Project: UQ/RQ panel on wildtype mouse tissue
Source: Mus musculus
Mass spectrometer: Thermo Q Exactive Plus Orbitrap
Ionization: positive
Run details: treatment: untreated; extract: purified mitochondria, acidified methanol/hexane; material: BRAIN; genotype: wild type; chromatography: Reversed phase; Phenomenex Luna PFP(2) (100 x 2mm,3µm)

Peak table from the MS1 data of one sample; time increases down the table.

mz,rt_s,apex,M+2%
869.462,1,3.1e4,-
866.465,1,4.7e4,-
802.683,2,4.1e4,-
958.513,2,3.1e4,-
772.597,2,7.5e4,-
886.540,2,4.5e4,-
855.567,2,4.2e4,-
869.458,3,3.1e4,-
856.521,3,4.6e4,-
898.476,3,3.1e4,-
869.470,3,3.5e4,-
944.483,3,3.3e4,-
866.456,3,4.9e4,-
882.511,3,7.7e4,-
931.518,4,3.6e4,-
839.522,4,4.2e4,-
793.246,4,6.0e4,-
858.530,4,4.6e4,-
891.448,4,3.1e4,-
890.453,4,2.9e4,-
759.575,5,8.2e4,-
882.481,5,7.0e4,-
878.571,5,4.6e4,-
934.528,5,3.2e4,-
898.486,5,3.2e4,-
833.241,5,3.1e4,-
856.527,6,5.9e4,-
834.262,6,3.0e4,-
802.707,6,4.5e4,-
855.570,6,3.6e4,-
768.320,7,3.2e4,-
833.249,7,2.9e4,-
802.563,7,3.5e4,-
863.551,7,4.7e4,-
837.665,7,3.0e4,-
881.525,8,7.9e4,-
930.618,8,5.4e4,-
759.553,8,7.6e4,-
802.708,8,4.4e4,-
833.257,9,3.4e4,-
943.488,9,3.9e4,-
931.530,9,3.9e4,-
855.554,9,3.7e4,-
824.473,9,3.2e4,-
886.539,9,3.9e4,-
913.597,10,3.6e4,-
687.195,10,4.3e4,-
883.536,10,4.9e4,-
886.562,10,4.8e4,-
802.706,10,4.9e4,-
839.544,11,3.8e4,-
883.515,11,4.0e4,-
759.553,11,9.2e4,-
866.455,11,4.9e4,-
793.245,11,5.2e4,-
802.683,11,4.5e4,-
890.452,11,3.3e4,-
931.531,11,3.8e4,-
857.521,11,3.7e4,-
835.631,11,6.1e4,-
903.599,11,3.6e4,-
773.588,12,3.0e4,-
759.576,12,9.1e4,-
863.557,13,4.1e4,-
913.575,13,3.3e4,-
802.706,13,4.5e4,-
886.539,13,4.6e4,-
943.482,13,4.4e4,-
881.517,14,6.0e4,-
878.568,14,4.7e4,-
764.617,14,3.3e4,-
877.523,14,6.2e4,-
908.494,14,6.2e4,-
855.558,14,4.0e4,-
835.635,14,5.6e4,-
877.508,14,5.2e4,-
898.484,14,2.9e4,-
931.509,15,2.9e4,-
913.597,15,4.1e4,-
600.500,15,3.6e4,-
878.574,15,4.4e4,-
793.246,15,4.2e4,-
870.479,15,2.8e4,-
772.579,15,8.2e4,-
834.238,15,2.8e4,-
912.569,16,7.9e4,-
828.549,16,6.5e4,-
837.664,16,2.9e4,-
805.562,16,2.9e4,-
880.533,16,8.4e4,-
800.028,16,2.9e4,-
759.554,16,9.2e4,-
797.584,16,3.7e4,-
934.529,16,3.5e4,-
886.539,16,4.7e4,-
764.622,16,3.4e4,-
913.570,16,3.1e4,-
848.469,17,5.8e4,-
757.586,17,4.0e4,-
908.496,17,5.6e4,-
802.560,17,3.2e4,-
867.471,17,3.0e4,-
874.494,17,2.7e4,-
931.519,17,3.7e4,-
833.253,17,3.9e4,-
930.617,18,5.3e4,-
793.246,18,4.1e4,-
882.511,18,6.9e4,-
943.483,18,4.2e4,-
623.505,18,4.2e4,-
880.543,19,6.8e4,-
768.320,19,5.5e4,-
860.522,19,6.4e4,-
903.598,19,4.0e4,-
823.476,19,4.7e4,-
759.576,19,8.5e4,-
881.524,19,4.7e4,-
878.581,19,3.6e4,-
739.545,19,3.5e4,-
926.519,20,4.6e4,-
908.490,20,4.7e4,-
835.628,20,7.0e4,-
853.517,20,4.8e4,-
857.522,20,4.4e4,-
913.596,20,3.5e4,-
841.548,20,3.0e4,-
877.519,20,5.4e4,-
882.465,20,5.2e4,-
867.477,21,2.8e4,-
765.514,21,4.6e4,-
800.532,21,3.6e4,-
856.523,21,8.3e4,-
759.554,21,8.9e4,-
769.674,21,7.6e4,-
793.678,21,6.8e4,-
883.537,21,4.3e4,-
931.521,21,3.3e4,-
860.526,21,7.5e4,-
869.468,21,6.2e4,-
825.472,21,3.6e4,-
881.520,21,5.0e4,-
903.564,21,3.8e4,-
600.502,22,3.0e4,-
759.576,22,9.7e4,-
957.520,22,4.3e4,-
878.550,23,3.4e4,-
877.515,23,4.9e4,-
769.847,23,4.7e4,-
768.779,23,1.0e5,-
759.554,23,8.9e4,-
855.567,23,3.9e4,-
822.472,24,8.3e4,-
785.586,24,4.1e4,-
957.534,24,3.5e4,-
850.477,24,4.0e4,-
874.486,24,3.0e4,-
773.595,24,3.2e4,-
934.523,24,3.1e4,-
930.607,24,5.2e4,-
776.783,24,3.5e4,-
802.564,24,3.4e4,-
880.570,24,5.8e4,-
839.519,24,4.4e4,-
903.569,24,4.3e4,-
800.516,24,4.3e4,-
824.471,24,3.7e4,-
861.523,24,3.4e4,-
867.469,24,3.1e4,-
912.571,25,7.3e4,-
708.508,25,2.9e4,-
878.546,25,2.8e4,-
851.264,25,1.0e5,-
776.673,25,6.3e4,-
721.135,25,5.8e4,-
848.309,25,4.0e4,-
861.313,25,5.9e4,-
802.680,25,3.6e4,-
811.254,25,1.1e5,-
840.562,25,4.0e4,-
913.565,25,3.3e4,-
882.517,25,3.2e4,-
605.101,25,2.8e4,-
688.190,25,2.7e4,-
859.533,25,5.6e4,-
603.143,26,4.5e4,-
733.179,26,2.8e4,-
680.259,26,2.7e4,-
687.173,26,5.7e4,-
901.210,26,6.7e4,-
891.272,26,6.1e4,-
880.589,26,4.8e4,-
769.185,26,1.2e5,-
691.186,26,1.1e5,-
871.245,26,8.6e4,-
715.211,26,7.3e4,-
725.200,26,2.9e4,-
713.253,26,5.8e4,-
806.290,26,5.2e4,-
751.174,26,5.1e4,-
700.280,26,5.0e4,-
